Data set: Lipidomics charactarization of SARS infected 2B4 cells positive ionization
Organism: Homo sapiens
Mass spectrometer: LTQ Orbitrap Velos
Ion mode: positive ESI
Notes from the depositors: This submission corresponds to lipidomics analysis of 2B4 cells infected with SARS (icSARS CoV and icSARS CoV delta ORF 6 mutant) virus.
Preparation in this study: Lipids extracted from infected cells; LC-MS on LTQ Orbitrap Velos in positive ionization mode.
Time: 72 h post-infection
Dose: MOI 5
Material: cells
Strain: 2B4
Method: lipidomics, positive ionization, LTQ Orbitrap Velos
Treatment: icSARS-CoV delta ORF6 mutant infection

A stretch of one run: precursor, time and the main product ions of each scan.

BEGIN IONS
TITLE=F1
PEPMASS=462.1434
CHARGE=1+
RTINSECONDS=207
418.095 2
440.018 5
444.035 18
445.114 100
445.793 4
453.097 4
453.851 3
END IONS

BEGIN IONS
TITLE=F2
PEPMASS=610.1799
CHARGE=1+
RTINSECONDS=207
91.057 3
149.044 15
167.054 5
221.083 28
225.042 3
239.093 14
281.049 13
285.008 36
299.060 23
344.974 6
355.067 100
400.982 9
415.033 8
418.992 6
END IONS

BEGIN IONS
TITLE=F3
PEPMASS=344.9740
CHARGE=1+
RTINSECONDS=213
95.085 7
120.966 10
170.059 8
226.989 7
255.145 6
269.977 12
277.344 6
286.007 10
288.288 18
289.177 6
309.059 8
313.221 7
317.089 32
326.962 9
327.070 100
327.235 17
328.959 14
344.972 62
END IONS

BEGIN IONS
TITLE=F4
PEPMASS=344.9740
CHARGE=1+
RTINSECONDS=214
233.110 3
245.132 3
273.068 3
315.049 3
326.146 11
327.091 100
328.105 7
328.927 21
335.900 3
END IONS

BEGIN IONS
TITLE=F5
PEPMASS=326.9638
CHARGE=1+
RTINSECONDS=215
133.089 5
174.962 9
221.178 3
250.972 100
267.172 4
283.244 2
296.881 4
308.266 7
309.141 23
310.222 3
326.965 6
END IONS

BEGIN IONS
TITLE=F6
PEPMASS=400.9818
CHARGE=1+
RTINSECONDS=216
128.952 1
151.023 1
283.261 1
311.292 1
344.975 1
384.950 1
385.951 1
400.982 100
END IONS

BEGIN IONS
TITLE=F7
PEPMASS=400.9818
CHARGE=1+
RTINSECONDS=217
201.126 11
283.284 6
299.193 13
300.113 21
301.111 13
313.181 5
323.058 4
329.162 9
365.296 12
366.198 11
371.153 5
373.335 8
382.268 14
383.187 100
384.241 17
385.241 7
385.921 32
392.831 20
END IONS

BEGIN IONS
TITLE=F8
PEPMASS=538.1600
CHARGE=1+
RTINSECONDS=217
149.044 69
151.041 15
167.054 20
221.083 14
281.049 53
282.049 25
283.046 63
299.059 81
300.060 43
301.056 100
344.974 13
346.971 36
361.023 17
416.035 13
417.031 65
460.948 15
521.914 31
522.914 18
END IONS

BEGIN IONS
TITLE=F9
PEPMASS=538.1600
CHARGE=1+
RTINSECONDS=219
280.990 8
282.027 4
283.021 10
505.097 35
519.474 2
520.268 12
521.116 100
521.968 3
END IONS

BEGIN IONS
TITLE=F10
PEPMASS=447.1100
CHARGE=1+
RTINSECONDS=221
107.966 6
128.953 12
149.023 8
149.044 32
151.040 7
167.055 9
169.049 5
174.937 11
188.787 5
228.898 5
262.991 6
326.982 7
341.015 7
343.014 42
359.028 14
360.027 13
361.023 100
405.944 5
END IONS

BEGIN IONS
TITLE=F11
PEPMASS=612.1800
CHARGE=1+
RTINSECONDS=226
91.057 19
149.044 55
221.083 58
222.083 18
223.080 28
239.093 33
281.049 29
283.045 19
285.007 100
286.008 50
287.005 74
299.059 45
301.057 29
355.067 59
356.067 33
357.065 87
402.980 31
420.989 26
END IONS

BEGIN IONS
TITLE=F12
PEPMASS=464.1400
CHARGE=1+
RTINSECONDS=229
289.989 6
327.904 6
328.883 6
352.002 6
378.955 12
379.922 8
404.079 7
418.369 5
419.300 5
429.337 5
441.992 7
446.146 60
447.079 100
452.932 5
455.098 10
455.843 14
457.722 10
460.477 6
END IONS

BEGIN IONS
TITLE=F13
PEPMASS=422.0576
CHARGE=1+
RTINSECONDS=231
154.970 3
336.836 3
385.997 16
387.141 3
403.996 100
405.031 12
413.103 8
413.757 3
END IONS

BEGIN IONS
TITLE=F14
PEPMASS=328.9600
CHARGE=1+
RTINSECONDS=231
96.994 2
98.983 100
107.965 2
151.072 3
174.991 14
176.988 4
186.911 4
268.977 6
310.039 7
311.039 3
328.960 33
END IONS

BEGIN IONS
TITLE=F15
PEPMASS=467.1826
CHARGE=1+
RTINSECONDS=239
414.298 2
422.981 3
431.199 3
437.269 3
445.757 4
449.146 42
450.214 11
458.093 5
458.832 100
END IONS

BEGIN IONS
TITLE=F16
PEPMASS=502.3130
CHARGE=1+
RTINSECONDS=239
104.123 50
106.933 48
121.028 93
212.986 56
280.022 52
327.926 62
424.241 50
485.122 100
END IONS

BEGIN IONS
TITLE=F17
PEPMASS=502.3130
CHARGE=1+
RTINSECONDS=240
281.129 16
361.242 39
393.893 8
415.241 20
438.986 12
441.264 14
442.352 7
456.319 11
459.266 31
466.364 8
467.298 10
480.069 10
484.226 80
485.301 100
493.119 9
493.901 25
495.794 6
496.841 8
END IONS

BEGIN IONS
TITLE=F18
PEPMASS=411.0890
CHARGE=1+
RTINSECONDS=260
133.058 6
252.897 5
273.125 5
274.952 18
349.010 13
353.946 5
365.098 7
367.231 11
369.090 30
375.122 16
376.083 5
381.106 10
393.149 100
394.187 26
401.899 16
402.759 8
404.702 5
407.373 6
END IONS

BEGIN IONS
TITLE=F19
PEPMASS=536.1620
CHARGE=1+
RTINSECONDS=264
149.044 47
167.054 13
221.083 10
223.062 9
225.041 3
239.093 6
281.049 68
299.060 100
326.963 3
341.015 8
344.974 25
355.066 2
359.026 15
415.033 38
520.913 3
END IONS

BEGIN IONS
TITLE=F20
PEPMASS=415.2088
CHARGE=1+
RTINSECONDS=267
91.055 3
119.048 100
126.986 8
133.023 11
151.081 2
177.105 4
277.137 8
279.046 5
280.081 3
295.068 31
326.976 5
371.207 2
397.151 17
398.202 6
406.116 6
406.763 4
END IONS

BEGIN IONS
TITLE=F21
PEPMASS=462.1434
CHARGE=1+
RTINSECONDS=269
399.196 2
402.203 2
418.230 3
427.123 2
432.189 2
440.721 3
443.499 2
444.184 20
445.109 100
452.977 10
454.004 3
END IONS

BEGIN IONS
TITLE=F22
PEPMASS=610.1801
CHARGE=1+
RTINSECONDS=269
91.057 4
149.044 13
167.054 4
221.083 25
239.093 13
266.996 2
268.978 2
281.049 12
285.008 34
299.060 20
344.974 6
355.067 100
400.981 9
415.033 7
418.992 7
END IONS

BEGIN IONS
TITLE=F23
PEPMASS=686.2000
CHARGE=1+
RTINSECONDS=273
221.140 3
341.023 6
342.015 4
343.075 10
355.155 12
356.057 9
357.207 14
371.169 3
429.048 39
430.059 38
431.059 100
447.280 5
644.270 3
651.457 3
668.505 11
669.467 6
674.514 8
677.159 3
END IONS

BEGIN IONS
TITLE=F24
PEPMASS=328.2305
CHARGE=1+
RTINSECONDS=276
89.116 3
132.994 11
134.016 8
177.053 7
178.047 7
221.044 2
222.048 4
240.149 4
250.987 5
252.002 3
253.018 4
266.110 3
281.069 8
284.211 3
310.125 15
311.152 100
END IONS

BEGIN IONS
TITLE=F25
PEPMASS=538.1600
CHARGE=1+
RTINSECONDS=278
281.006 8
281.980 4
282.979 10
504.342 3
505.088 34
520.009 14
521.086 100
521.788 5
529.494 2
END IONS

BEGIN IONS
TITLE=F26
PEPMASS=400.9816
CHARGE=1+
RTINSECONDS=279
227.141 6
299.194 12
300.134 19
301.191 13
327.093 6
341.188 23
355.300 9
357.235 6
365.200 8
371.164 33
373.206 9
382.342 10
383.204 100
384.221 39
385.930 18
392.046 18
392.800 50
396.185 7
END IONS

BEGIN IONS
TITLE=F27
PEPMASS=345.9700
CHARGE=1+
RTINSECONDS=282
107.934 3
239.104 2
302.083 5
311.151 2
327.235 17
328.051 100
329.141 15
329.902 5
337.049 3
END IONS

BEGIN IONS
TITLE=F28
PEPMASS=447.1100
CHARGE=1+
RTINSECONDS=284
141.081 2
174.928 7
307.076 2
341.117 3
343.019 3
387.230 3
417.194 8
428.348 3
429.199 23
430.230 14
431.072 100
438.441 5
END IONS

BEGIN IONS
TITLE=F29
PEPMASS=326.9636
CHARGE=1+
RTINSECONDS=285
98.984 17
133.050 1
133.085 55
134.088 2
164.920 2
174.991 4
177.111 9
221.101 1
221.137 2
233.036 1
239.146 1
281.221 2
285.009 1
308.060 2
310.151 1
310.199 4
311.940 2
326.962 100
END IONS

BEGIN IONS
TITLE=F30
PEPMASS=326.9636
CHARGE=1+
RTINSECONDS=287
89.026 26
133.029 100
174.942 9
177.064 55
195.115 3
221.068 50
222.130 3
239.085 27
250.945 69
265.168 10
267.310 4
283.160 20
291.243 3
297.195 3
308.153 6
309.131 86
310.201 17
318.286 5
END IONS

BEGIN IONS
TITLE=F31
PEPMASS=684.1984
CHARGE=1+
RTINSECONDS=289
91.057 11
149.044 41
167.054 13
221.083 39
225.042 35
239.093 13
281.049 11
285.008 38
299.060 15
306.850 8
322.826 4
324.984 9
341.016 53
342.995 5
355.067 22
359.026 100
400.983 10
418.997 5
END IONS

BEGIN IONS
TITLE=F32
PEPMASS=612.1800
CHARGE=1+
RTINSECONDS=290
149.044 21
221.083 25
223.079 14
239.094 15
281.050 13
283.047 8
285.007 33
286.007 11
287.005 22
299.059 17
301.058 12
306.850 15
355.068 57
356.068 30
357.065 100
402.977 12
417.032 9
420.989 8
END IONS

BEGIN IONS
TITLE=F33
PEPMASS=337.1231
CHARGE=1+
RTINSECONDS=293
90.927 2
94.065 2
102.125 2
139.073 2
172.050 1
185.019 2
201.148 2
251.126 2
271.043 2
319.222 5
337.124 100
END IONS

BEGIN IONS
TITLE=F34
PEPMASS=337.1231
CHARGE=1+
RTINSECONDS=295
211.247 6
243.039 4
277.180 9
279.194 4
281.192 6
291.032 4
293.063 7
295.094 15
301.161 13
305.863 5
307.174 7
309.123 10
318.281 11
319.157 100
320.080 19
321.117 4
328.036 8
328.822 5
END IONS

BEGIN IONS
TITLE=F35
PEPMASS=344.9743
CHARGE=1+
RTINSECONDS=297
315.125 3
317.207 2
326.195 10
327.097 94
328.138 100
328.926 12
336.186 2
END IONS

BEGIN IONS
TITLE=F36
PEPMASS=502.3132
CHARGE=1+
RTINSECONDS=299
121.027 82
131.043 22
133.085 81
164.919 42
195.171 19
306.848 32
326.935 25
332.072 21
337.847 20
338.130 20
348.291 18
395.063 38
397.202 21
406.939 49
409.103 51
470.382 21
474.105 35
485.120 100
END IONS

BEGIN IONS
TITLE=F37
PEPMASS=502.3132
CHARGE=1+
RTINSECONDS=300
177.071 5
221.160 9
265.190 4
353.248 7
361.232 29
377.096 4
381.832 4
397.242 8
404.804 26
415.093 7
458.278 4
466.122 12
467.257 11
480.009 5
484.233 52
485.270 100
493.109 8
494.014 19
END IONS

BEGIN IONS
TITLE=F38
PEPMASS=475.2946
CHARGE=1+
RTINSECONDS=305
363.128 9
416.313 3
419.195 100
445.159 10
456.703 2
457.320 15
458.317 11
466.184 4
END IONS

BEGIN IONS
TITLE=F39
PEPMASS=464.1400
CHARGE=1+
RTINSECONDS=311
232.938 11
233.939 24
234.898 40
250.948 13
251.950 24
252.908 60
270.918 40
293.933 64
311.943 15
327.925 17
328.884 11
344.934 13
345.936 39
346.894 52
364.904 100
382.914 17
387.919 14
404.939 13
END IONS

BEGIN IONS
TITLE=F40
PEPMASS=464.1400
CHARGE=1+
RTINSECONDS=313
349.925 2
368.887 3
369.876 65
370.973 8
387.834 12
402.852 4
403.856 20
404.828 3
421.873 5
422.817 100
440.795 15
445.918 12
446.917 19
END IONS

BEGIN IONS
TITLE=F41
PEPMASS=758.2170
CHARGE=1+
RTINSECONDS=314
280.985 21
341.055 5
355.019 3
429.039 14
503.138 28
626.993 2
644.099 6
644.996 2
663.836 5
664.864 4
699.912 3
716.732 4
717.718 45
735.723 7
739.670 6
740.754 88
741.727 100
742.342 5
END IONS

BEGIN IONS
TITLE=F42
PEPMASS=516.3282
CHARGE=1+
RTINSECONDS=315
263.891 22
281.901 20
304.883 21
328.883 6
357.877 38
362.869 7
375.887 100
380.881 18
393.897 11
397.868 7
398.869 31
399.853 25
417.863 7
422.868 9
469.874 15
474.867 10
492.834 6
493.840 26
END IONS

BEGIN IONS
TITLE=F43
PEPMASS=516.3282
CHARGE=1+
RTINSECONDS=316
455.848 12
473.818 5
474.844 100
475.806 24
492.784 14
493.807 4
498.759 12
499.795 10
END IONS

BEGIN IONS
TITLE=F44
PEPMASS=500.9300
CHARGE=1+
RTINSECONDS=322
387.080 3
458.996 4
459.861 100
477.822 14
482.065 4
483.107 8
483.899 10
END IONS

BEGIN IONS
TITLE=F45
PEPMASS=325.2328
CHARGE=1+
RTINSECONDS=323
136.919 4
151.072 23
165.088 100
167.103 2
209.113 30
211.129 37
230.905 2
233.150 4
248.916 3
255.155 64
279.191 4
325.233 52
END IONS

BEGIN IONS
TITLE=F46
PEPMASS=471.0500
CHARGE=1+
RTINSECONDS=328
144.958 12
174.968 58
192.979 27
211.004 26
222.989 68
237.020 16
240.999 81
265.015 12
267.030 20
279.030 11
296.033 19
297.041 11
325.035 14
336.981 100
337.035 13
355.045 28
357.061 39
396.857 13
END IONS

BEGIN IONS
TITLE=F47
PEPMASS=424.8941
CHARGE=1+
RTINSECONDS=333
158.879 100
310.829 5
330.882 9
383.859 6
388.118 2
406.089 11
407.061 18
408.076 4
415.931 3
END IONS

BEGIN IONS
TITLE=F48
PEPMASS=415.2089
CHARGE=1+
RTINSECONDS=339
91.075 4
119.013 100
126.961 7
133.000 7
247.085 3
259.084 3
277.067 8
279.126 4
295.059 30
301.033 5
326.921 3
355.181 2
397.166 17
398.069 10
406.378 8
END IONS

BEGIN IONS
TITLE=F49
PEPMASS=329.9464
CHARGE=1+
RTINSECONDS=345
163.190 4
201.094 2
215.267 2
253.045 4
254.019 9
269.174 3
270.070 4
283.115 2
284.141 2
288.884 36
294.182 4
299.166 3
306.786 3
311.298 32
312.033 100
312.993 22
320.724 10
END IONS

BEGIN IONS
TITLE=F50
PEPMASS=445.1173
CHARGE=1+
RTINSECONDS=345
91.057 14
133.064 18
149.044 59
158.963 100
167.054 14
225.042 20
232.939 14
233.939 20
250.949 12
251.950 22
292.890 12
304.867 63
324.984 23
341.015 38
359.026 81
380.844 13
398.853 54
404.939 12
END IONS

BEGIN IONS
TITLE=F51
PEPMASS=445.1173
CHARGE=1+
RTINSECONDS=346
158.913 9
330.972 2
340.945 4
350.862 3
403.860 14
404.903 3
421.855 2
427.087 10
428.272 8
429.080 100
END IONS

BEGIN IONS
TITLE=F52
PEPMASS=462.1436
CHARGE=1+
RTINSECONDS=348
119.084 23
229.955 16
268.921 22
274.879 20
291.937 96
292.890 19
309.948 24
362.907 76
367.917 24
368.866 17
380.921 18
385.925 21
386.875 64
402.960 100
404.938 45
420.966 20
426.995 23
444.023 90
END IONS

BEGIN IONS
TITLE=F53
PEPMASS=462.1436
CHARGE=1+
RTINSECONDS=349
347.431 2
348.056 5
367.869 30
368.906 5
385.973 6
402.093 2
402.883 5
420.851 24
425.993 3
427.142 8
432.243 4
434.103 3
438.872 2
444.049 40
445.008 100
445.873 5
453.063 4
END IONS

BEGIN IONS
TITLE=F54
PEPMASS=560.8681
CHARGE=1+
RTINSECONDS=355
158.894 100
424.988 13
446.881 23
449.174 9
466.929 28
489.189 10
501.034 8
516.174 6
517.340 14
519.881 11
524.970 12
525.897 10
531.233 15
542.242 18
543.151 96
543.993 62
551.900 18
553.125 9
END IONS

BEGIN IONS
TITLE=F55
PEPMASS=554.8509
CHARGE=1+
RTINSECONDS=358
423.261 4
440.927 12
460.844 100
478.826 10
493.518 5
494.987 9
496.367 2
510.604 3
511.242 6
512.102 3
513.867 9
519.015 3
525.238 7
532.079 3
536.966 54
538.157 15
546.078 10
546.844 4
END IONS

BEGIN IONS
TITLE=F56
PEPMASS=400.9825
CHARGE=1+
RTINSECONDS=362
287.077 12
300.172 17
301.181 6
306.934 11
327.202 12
341.145 12
342.792 6
355.158 5
359.364 7
359.988 22
365.221 9
371.114 19
373.246 6
383.100 100
384.196 36
386.022 20
391.963 14
392.726 17
END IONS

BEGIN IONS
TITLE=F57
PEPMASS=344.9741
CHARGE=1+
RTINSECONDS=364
155.113 2
173.097 3
231.185 3
250.818 16
275.257 4
285.153 5
299.137 4
303.987 4
309.117 5
313.104 3
315.113 7
317.045 3
322.090 2
326.243 21
327.107 100
328.178 19
329.010 13
335.950 5
END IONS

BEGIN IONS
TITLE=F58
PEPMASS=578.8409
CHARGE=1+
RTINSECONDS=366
158.892 89
465.105 28
485.108 13
519.261 10
526.123 8
533.282 8
535.258 8
537.916 31
543.464 26
548.364 8
549.319 11
555.727 8
558.707 12
560.336 56
561.215 100
561.972 68
563.114 24
569.919 43
END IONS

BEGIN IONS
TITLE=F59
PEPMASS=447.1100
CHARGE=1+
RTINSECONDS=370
119.080 3
158.977 5
174.847 4
333.016 6
342.897 5
352.931 7
387.222 2
401.121 3
403.080 3
405.821 22
406.771 3
417.209 9
428.222 5
429.150 28
429.994 15
431.035 100
438.018 5
438.975 4
END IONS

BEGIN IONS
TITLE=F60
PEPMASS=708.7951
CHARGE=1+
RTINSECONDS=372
158.934 18
424.785 56
524.437 13
572.943 14
594.322 30
595.223 45
614.815 21
649.185 15
652.296 15
664.496 26
665.416 23
667.876 29
672.689 11
690.606 90
691.520 100
692.554 35
696.117 14
697.845 12
END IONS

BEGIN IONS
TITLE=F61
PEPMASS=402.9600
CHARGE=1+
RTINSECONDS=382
249.158 7
283.228 26
288.895 17
308.927 54
327.028 11
341.241 10
343.095 10
359.224 20
361.152 7
361.958 14
373.234 10
384.193 16
385.193 100
386.121 72
386.939 17
387.920 38
394.011 12
394.755 10
END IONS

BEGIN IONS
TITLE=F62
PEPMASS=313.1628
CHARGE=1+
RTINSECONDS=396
195.067 100
237.118 3
255.096 19
267.088 3
271.078 3
295.055 38
296.140 3
END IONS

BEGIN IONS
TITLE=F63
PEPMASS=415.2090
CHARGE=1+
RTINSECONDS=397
91.116 2
119.013 100
126.976 7
132.986 6
151.099 3
247.054 4
277.075 7
279.103 3
295.084 30
326.939 3
355.138 2
397.124 21
398.130 8
END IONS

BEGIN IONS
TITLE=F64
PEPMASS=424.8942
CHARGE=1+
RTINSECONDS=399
158.905 100
310.076 2
311.124 10
330.936 9
349.190 2
365.058 4
369.135 4
379.207 5
381.073 3
383.993 5
388.049 3
389.191 5
395.091 4
397.171 4
406.220 23
407.137 35
408.099 8
END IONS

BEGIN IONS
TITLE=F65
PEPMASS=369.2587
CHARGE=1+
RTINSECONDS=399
165.087 100
195.098 38
209.113 15
241.139 3
247.165 9
255.155 45
277.176 4
299.181 9
323.217 3
327.076 7
369.259 14
END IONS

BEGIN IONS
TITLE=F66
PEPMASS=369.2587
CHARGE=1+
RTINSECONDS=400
165.067 22
195.090 21
209.058 27
241.129 8
247.134 7
255.130 85
256.150 4
275.161 5
277.194 7
281.143 4
299.132 100
309.085 4
323.188 4
327.134 12
333.210 5
337.062 3
351.164 29
352.161 9
END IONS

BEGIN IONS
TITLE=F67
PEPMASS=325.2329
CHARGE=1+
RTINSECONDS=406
151.051 2
165.027 6
209.063 8
211.096 32
225.086 2
233.094 4
255.088 100
279.125 4
290.220 3
307.149 10
308.110 4
END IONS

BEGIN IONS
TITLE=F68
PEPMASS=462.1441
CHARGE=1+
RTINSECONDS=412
347.939 7
367.897 10
368.973 3
402.091 5
403.008 4
416.211 5
418.230 4
420.855 10
426.265 4
427.169 31
432.271 6
434.158 3
443.189 3
444.082 52
445.053 100
445.819 8
453.120 7
453.907 3
END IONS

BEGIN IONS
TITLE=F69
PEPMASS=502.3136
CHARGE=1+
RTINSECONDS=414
315.249 10
361.262 33
388.126 8
397.410 8
407.945 7
415.231 11
442.222 7
458.146 7
459.364 10
460.777 30
461.845 30
467.204 10
472.258 9
484.289 72
485.234 100
485.969 16
493.714 29
494.495 8
END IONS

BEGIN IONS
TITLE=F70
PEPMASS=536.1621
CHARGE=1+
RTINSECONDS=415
149.044 42
167.054 14
221.083 10
223.062 8
225.041 3
239.094 5
281.049 67
299.060 100
326.964 4
341.015 7
344.974 25
359.026 15
395.856 3
415.034 34
460.947 2
520.915 15
END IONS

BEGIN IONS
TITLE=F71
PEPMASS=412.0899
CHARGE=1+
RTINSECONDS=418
297.189 5
298.103 11
323.170 31
329.978 20
337.286 5
342.205 16
347.967 5
352.130 10
366.206 11
367.451 7
368.162 10
370.420 7
371.030 11
377.147 15
384.217 7
393.260 17
394.178 100
395.123 79
END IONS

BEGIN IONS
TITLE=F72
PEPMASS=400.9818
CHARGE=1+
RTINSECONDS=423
201.105 7
213.075 9
227.117 8
287.132 12
299.124 9
300.251 12
301.121 8
327.333 8
329.098 8
355.191 17
357.247 5
360.088 7
365.321 8
371.244 29
373.318 7
383.200 100
384.111 22
386.031 25
END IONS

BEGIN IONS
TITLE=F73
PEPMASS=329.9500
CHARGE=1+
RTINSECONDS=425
163.047 5
187.055 5
229.172 4
243.131 5
253.058 7
253.937 14
255.118 4
283.139 4
284.215 8
286.168 7
288.862 24
294.210 6
295.152 9
302.120 7
311.219 77
312.119 100
313.085 65
320.859 10
END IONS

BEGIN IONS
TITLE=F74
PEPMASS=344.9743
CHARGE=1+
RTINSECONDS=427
233.060 3
239.284 3
250.989 3
285.085 5
288.243 3
289.204 2
298.921 4
301.167 2
303.163 2
309.125 5
313.221 3
314.953 5
317.189 2
326.109 14
327.105 100
328.120 21
328.958 15
336.051 3
END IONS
